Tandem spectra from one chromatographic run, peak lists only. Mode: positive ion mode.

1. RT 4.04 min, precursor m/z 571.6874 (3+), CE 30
INTENSE, > 50 %:
177.112
MODERATE, 10–50 %:
155.071; 175.097; 195.123; 199.096; 218.116; 219.124; 221.138; 230.113; 239.149; 283.174; 327.201; 365.220; 459.276
FAINT, ≤ 10 %:
229.153; 261.372; 280.107; 287.152; 415.257

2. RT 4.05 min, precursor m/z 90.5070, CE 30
INTENSE, > 50 %:
44.049
FAINT, ≤ 10 %:
45.053; 72.044; 72.081

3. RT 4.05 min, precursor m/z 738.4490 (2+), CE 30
INTENSE, > 50 %:
177.112
MODERATE, 10–50 %:
155.070; 175.096; 195.123; 199.095; 221.138; 239.149; 283.175; 287.151; 327.202; 371.225
FAINT, ≤ 10 %:
178.116; 229.154; 419.224; 1224.594

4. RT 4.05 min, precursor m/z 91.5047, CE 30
INTENSE, > 50 %:
40.301; 45.053; 47.628; 56.358; 66.645; 78.526

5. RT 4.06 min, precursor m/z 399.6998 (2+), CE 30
INTENSE, > 50 %:
116.071
MODERATE, 10–50 %:
85.028; 136.076; 233.129; 275.176; 303.170
FAINT, ≤ 10 %:
86.097; 87.044; 89.060; 97.028; 117.074; 120.081; 133.086; 140.071; 162.091; 233.164; 261.123; 261.160; 264.123; 282.135; 287.173; 311.177; 339.170; 341.184; 359.197; 377.206; 387.192; 405.203

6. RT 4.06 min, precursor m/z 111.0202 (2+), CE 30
INTENSE, > 50 %:
78.999; 88.004; 90.507; 99.512; 111.020
MODERATE, 10–50 %:
115.964; 133.975; 138.980
FAINT, ≤ 10 %:
69.994; 77.999; 78.501; 79.997; 83.997; 89.002; 90.008; 91.009; 91.505; 97.010; 98.000; 100.014; 100.510; 108.518; 116.972; 131.534

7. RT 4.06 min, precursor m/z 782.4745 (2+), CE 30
INTENSE, > 50 %:
177.112
MODERATE, 10–50 %:
155.070; 175.097; 195.122; 221.139; 239.151; 255.469; 283.177; 287.145; 293.674; 327.202; 371.228; 433.612; 870.263; 1117.547
FAINT, ≤ 10 %:
178.116

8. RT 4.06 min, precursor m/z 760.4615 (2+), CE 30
INTENSE, > 50 %:
177.112
MODERATE, 10–50 %:
155.071; 175.096; 184.074; 195.122; 221.137; 239.149; 243.122; 265.166; 283.175; 327.202; 371.226; 503.309; 844.152; 1351.445
FAINT, ≤ 10 %:
493.937

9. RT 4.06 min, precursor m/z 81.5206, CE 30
INTENSE, > 50 %:
54.034
MODERATE, 10–50 %:
42.034

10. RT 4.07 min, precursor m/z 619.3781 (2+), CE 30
INTENSE, > 50 %:
133.086
MODERATE, 10–50 %:
131.070; 137.060; 155.070; 177.112
FAINT, ≤ 10 %:
130.086; 134.090; 151.097; 175.097; 195.123; 199.097; 229.153; 239.149; 243.123; 283.176; 287.148; 366.265; 864.322

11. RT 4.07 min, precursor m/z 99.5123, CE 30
INTENSE, > 50 %:
58.029; 69.033
MODERATE, 10–50 %:
53.044; 82.065; 83.013

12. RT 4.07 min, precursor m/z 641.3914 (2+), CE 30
INTENSE, > 50 %:
133.086
MODERATE, 10–50 %:
155.069; 177.113
FAINT, ≤ 10 %:
134.090; 137.060; 139.075; 151.097; 153.056; 155.057; 157.087; 175.097; 195.123; 199.097; 201.110; 201.872; 204.648; 219.122; 221.139; 229.154; 239.148; 243.123; 271.144; 283.175; 287.149; 327.203; 791.086

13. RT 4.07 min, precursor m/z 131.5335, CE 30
INTENSE, > 50 %:
86.096
MODERATE, 10–50 %:
88.004; 111.020
FAINT, ≤ 10 %:
42.034; 69.994; 78.999; 89.002; 91.009; 100.014; 112.018; 115.964

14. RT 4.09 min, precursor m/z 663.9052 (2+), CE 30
INTENSE, > 50 %:
177.112
MODERATE, 10–50 %:
151.097; 155.070; 169.133; 175.097; 195.123; 199.096; 221.139; 229.156; 239.149; 243.123; 283.176; 286.177; 287.148; 327.204; 409.203; 523.472; 677.762

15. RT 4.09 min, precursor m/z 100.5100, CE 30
INTENSE, > 50 %:
59.060

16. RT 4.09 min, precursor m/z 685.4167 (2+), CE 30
INTENSE, > 50 %:
177.113
MODERATE, 10–50 %:
151.096; 153.056; 155.070; 157.086; 175.097; 195.122; 199.097; 221.139; 221.166; 239.151; 243.122; 256.151; 277.884; 283.175; 327.204; 398.217; 497.955; 742.911; 930.061

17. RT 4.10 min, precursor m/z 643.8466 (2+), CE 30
INTENSE, > 50 %:
199.108; 227.103; 342.181; 344.182; 455.266; 583.324
MODERATE, 10–50 %:
213.160; 229.118; 247.129; 345.186; 427.271; 472.293; 486.272; 555.329; 584.327
FAINT, ≤ 10 %:
217.132; 229.154; 241.155; 245.131; 297.181; 314.186; 326.172; 343.185; 358.211; 383.229; 454.228; 456.268; 926.504

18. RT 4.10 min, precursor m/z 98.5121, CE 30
INTENSE, > 50 %:
70.065
MODERATE, 10–50 %:
46.982; 56.965; 71.049

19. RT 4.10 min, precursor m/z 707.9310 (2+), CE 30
INTENSE, > 50 %:
177.113
MODERATE, 10–50 %:
155.071; 157.087; 175.097; 195.123; 221.138; 239.149; 243.120; 245.039; 287.149; 523.470; 562.337; 727.176

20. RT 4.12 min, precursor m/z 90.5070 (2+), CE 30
INTENSE, > 50 %:
44.050
FAINT, ≤ 10 %:
45.053; 53.733; 60.498; 72.081; 88.005; 93.971; 162.476

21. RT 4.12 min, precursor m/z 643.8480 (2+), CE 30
INTENSE, > 50 %:
199.108; 227.103; 342.181; 344.182; 455.266; 583.324
MODERATE, 10–50 %:
213.160; 229.118; 229.155; 245.128; 247.129; 326.172; 345.183; 383.230; 427.270; 456.271; 472.293; 555.331; 584.323
FAINT, ≤ 10 %:
200.110; 228.106; 234.134; 241.155; 297.181; 343.185; 358.213; 486.270; 809.419

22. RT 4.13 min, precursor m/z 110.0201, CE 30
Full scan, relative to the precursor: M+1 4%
INTENSE, > 50 %:
77.999; 87.004; 88.004; 110.020
MODERATE, 10–50 %:
42.034; 78.999; 89.008; 98.014
FAINT, ≤ 10 %:
68.993; 69.994; 82.996; 90.008; 97.009; 99.013

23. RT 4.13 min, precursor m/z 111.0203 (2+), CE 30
INTENSE, > 50 %:
78.999; 88.004; 90.507; 99.512; 111.020
MODERATE, 10–50 %:
115.964; 133.975; 138.980
FAINT, ≤ 10 %:
69.994; 79.500; 79.997; 83.997; 88.506; 89.002; 90.009; 91.009; 91.505; 93.002; 97.009; 98.000; 100.014; 100.510; 108.518; 131.533; 156.991

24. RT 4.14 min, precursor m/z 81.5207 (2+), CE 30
INTENSE, > 50 %:
54.034
MODERATE, 10–50 %:
40.018; 42.034; 53.039; 70.013; 79.018; 79.054
FAINT, ≤ 10 %:
55.878; 61.008; 64.457; 72.608; 85.961; 88.023; 90.526; 102.034; 122.619

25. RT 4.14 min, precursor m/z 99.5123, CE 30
INTENSE, > 50 %:
57.070; 58.029; 69.034; 71.049
MODERATE, 10–50 %:
54.039; 72.045

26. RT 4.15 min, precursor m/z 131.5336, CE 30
INTENSE, > 50 %:
86.096; 111.020
MODERATE, 10–50 %:
78.999; 88.004
FAINT, ≤ 10 %:
42.034; 89.002; 91.009; 97.009; 100.014; 112.018; 115.964

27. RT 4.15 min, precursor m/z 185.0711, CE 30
INTENSE, > 50 %:
117.980; 185.071
MODERATE, 10–50 %:
140.996; 143.959
FAINT, ≤ 10 %:
44.049; 70.065; 86.060; 98.962; 99.969; 116.972; 125.972; 127.975; 139.988; 161.970

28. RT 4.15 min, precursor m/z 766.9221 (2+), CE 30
INTENSE, > 50 %:
169.134; 409.207; 583.321; 926.495
MODERATE, 10–50 %:
177.112; 197.129; 199.107; 227.103; 229.117; 292.127; 310.139; 342.181; 344.182; 381.214; 427.271; 455.265; 472.294; 480.282; 486.268; 508.275; 555.333; 584.325; 927.494
FAINT, ≤ 10 %:
239.150; 247.129; 283.174; 338.134; 351.049

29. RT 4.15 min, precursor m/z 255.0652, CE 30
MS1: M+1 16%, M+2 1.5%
INTENSE, > 50 %:
255.065
FAINT, ≤ 10 %:
199.075

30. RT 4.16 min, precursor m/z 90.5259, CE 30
INTENSE, > 50 %:
44.049
FAINT, ≤ 10 %:
72.080; 88.004

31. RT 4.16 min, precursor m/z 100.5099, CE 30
INTENSE, > 50 %:
59.060

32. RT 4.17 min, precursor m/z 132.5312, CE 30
INTENSE, > 50 %:
86.096
MODERATE, 10–50 %:
112.018
FAINT, ≤ 10 %:
42.034; 79.997; 87.100; 89.002; 91.009; 92.006; 100.014; 101.011; 111.020

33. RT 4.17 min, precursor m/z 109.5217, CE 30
INTENSE, > 50 %:
77.999; 87.004
MODERATE, 10–50 %:
42.034; 89.008; 98.014
FAINT, ≤ 10 %:
68.993; 77.001; 82.997; 86.006; 90.008; 99.013

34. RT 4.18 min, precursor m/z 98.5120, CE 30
INTENSE, > 50 %:
56.965; 70.065
MODERATE, 10–50 %:
43.018; 71.049; 81.070

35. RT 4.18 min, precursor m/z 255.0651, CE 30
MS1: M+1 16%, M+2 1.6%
INTENSE, > 50 %:
86.096; 102.091; 123.117; 144.102; 193.138
MODERATE, 10–50 %:
112.075; 201.083

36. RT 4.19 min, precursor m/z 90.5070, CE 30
INTENSE, > 50 %:
44.049
FAINT, ≤ 10 %:
45.053; 72.081

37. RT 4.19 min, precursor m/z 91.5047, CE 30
INTENSE, > 50 %:
44.050; 57.033; 80.911

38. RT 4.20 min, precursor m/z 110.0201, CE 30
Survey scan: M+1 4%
INTENSE, > 50 %:
77.999; 87.004; 88.004; 110.020
MODERATE, 10–50 %:
42.034; 78.999; 89.008
FAINT, ≤ 10 %:
68.993; 69.994; 82.997; 83.997; 90.008; 97.009; 98.014; 99.013

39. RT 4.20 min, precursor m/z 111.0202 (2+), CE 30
INTENSE, > 50 %:
78.999; 88.004; 90.507; 99.512; 111.020
MODERATE, 10–50 %:
115.964; 133.975; 138.980
FAINT, ≤ 10 %:
69.994; 79.997; 83.997; 88.504; 89.002; 91.009; 91.505; 97.010; 98.000; 100.014; 100.510; 131.534; 156.991

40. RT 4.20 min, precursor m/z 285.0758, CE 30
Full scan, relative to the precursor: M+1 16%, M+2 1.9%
INTENSE, > 50 %:
285.076
FAINT, ≤ 10 %:
270.052

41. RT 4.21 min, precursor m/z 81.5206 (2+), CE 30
INTENSE, > 50 %:
54.034
MODERATE, 10–50 %:
40.018; 54.486; 70.013; 77.530; 79.018

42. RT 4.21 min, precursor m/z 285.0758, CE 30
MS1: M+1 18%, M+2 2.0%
INTENSE, > 50 %:
285.076
MODERATE, 10–50 %:
271.057
FAINT, ≤ 10 %:
108.104; 164.088; 187.114; 226.058; 270.054

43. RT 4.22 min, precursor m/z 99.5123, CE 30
INTENSE, > 50 %:
58.029; 69.033; 82.065
MODERATE, 10–50 %:
45.955; 69.976; 83.013

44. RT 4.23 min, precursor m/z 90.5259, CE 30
INTENSE, > 50 %:
44.050
FAINT, ≤ 10 %:
72.081; 78.999

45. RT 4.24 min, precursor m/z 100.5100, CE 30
INTENSE, > 50 %:
59.060

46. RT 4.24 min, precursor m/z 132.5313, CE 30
INTENSE, > 50 %:
86.096
MODERATE, 10–50 %:
89.002; 112.018
FAINT, ≤ 10 %:
42.034; 79.997; 87.100; 91.009; 92.006; 100.014; 101.011; 111.020

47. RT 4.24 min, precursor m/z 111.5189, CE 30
INTENSE, > 50 %:
78.999; 88.004
MODERATE, 10–50 %:
42.034; 69.994; 79.997; 83.997; 89.002
FAINT, ≤ 10 %:
70.992; 84.994; 91.009; 93.002; 94.000; 97.010; 98.000; 98.961; 98.998; 100.014

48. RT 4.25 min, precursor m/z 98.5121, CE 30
INTENSE, > 50 %:
56.965; 57.070; 70.065
MODERATE, 10–50 %:
43.018; 55.054

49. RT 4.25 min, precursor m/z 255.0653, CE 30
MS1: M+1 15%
INTENSE, > 50 %:
255.065
FAINT, ≤ 10 %:
199.075

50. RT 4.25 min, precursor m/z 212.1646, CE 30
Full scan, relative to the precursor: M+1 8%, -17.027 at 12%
INTENSE, > 50 %:
149.133; 166.159; 212.168
MODERATE, 10–50 %:
67.054; 69.070; 81.070; 83.086; 86.096; 93.070; 95.085; 97.065; 100.076; 107.085; 109.101; 111.081; 114.091; 121.101; 159.117; 166.123; 167.143; 184.170; 194.154
FAINT, ≤ 10 %:
57.070; 85.065; 86.060; 87.100; 125.132; 195.076

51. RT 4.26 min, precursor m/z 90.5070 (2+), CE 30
INTENSE, > 50 %:
44.050
FAINT, ≤ 10 %:
45.053; 48.448; 66.172; 72.081; 88.004; 99.512

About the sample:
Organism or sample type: Lacticaseibacillus casei
Instrument: Thermo Orbitrap Exploris 120
Time: 2 hours
Method: positive ion mode, reversed phase
Treatment: hydrogen peroxide oxidative stress
Genotype: wild type
Medium: MRS
Dose: 1.5 mM
Material: bacterial cells
Study: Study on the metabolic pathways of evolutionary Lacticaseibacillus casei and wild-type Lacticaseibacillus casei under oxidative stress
